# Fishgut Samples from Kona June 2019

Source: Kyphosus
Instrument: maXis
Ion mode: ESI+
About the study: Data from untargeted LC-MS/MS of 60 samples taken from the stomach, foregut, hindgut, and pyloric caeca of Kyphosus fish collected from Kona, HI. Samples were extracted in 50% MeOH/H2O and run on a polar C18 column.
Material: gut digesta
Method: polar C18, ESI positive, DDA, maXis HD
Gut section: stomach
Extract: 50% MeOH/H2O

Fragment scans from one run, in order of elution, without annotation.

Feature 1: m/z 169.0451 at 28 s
84.960 999
86.993 94
102.970 126
105.003 104
110.009 33
117.040 37
128.018 59

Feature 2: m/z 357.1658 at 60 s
156.101 54
192.103 53
198.111 37
208.097 48
211.107 111
223.144 111
225.135 68
226.134 37
239.139 151
253.164 52
254.162 478
255.166 111
268.122 54
357.166 999

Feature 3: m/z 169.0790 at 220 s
84.960 40
115.055 179
123.079 49
142.067 74
169.076 999

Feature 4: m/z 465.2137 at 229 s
120.083 99
136.077 114
146.060 999
160.076 367
174.054 90
186.054 355
187.086 89
231.078 432
233.093 240
235.105 104
261.087 749
262.091 152
343.112 84
406.142 75

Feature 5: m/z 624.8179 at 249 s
477.988 51
540.006 117
558.016 37
622.029 999
623.032 172

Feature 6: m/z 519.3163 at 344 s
86.096 15
124.999 22
145.107 15
184.074 330
185.075 48
519.315 999

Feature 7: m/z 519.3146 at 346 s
184.074 176
516.309 29
519.315 999

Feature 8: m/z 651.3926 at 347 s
130.088 32
393.073 23
634.438 22
649.340 95
651.393 999

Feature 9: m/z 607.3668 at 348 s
86.097 83
210.150 114
214.144 29
232.157 35
285.243 46
393.067 78
399.286 195
427.282 40
607.366 999

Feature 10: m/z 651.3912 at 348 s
130.087 75
277.179 83
393.068 46
395.066 82
396.068 33
548.298 33
649.343 357
651.392 999

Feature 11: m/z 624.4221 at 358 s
86.097 36
210.149 544
211.152 83
475.993 31
477.990 42
540.006 118
558.018 37
622.029 999
624.419 60

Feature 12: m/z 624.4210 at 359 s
86.097 35
129.055 35
210.149 642
211.153 87
475.993 31
477.990 45
540.006 115
558.017 48
622.028 999
624.422 68
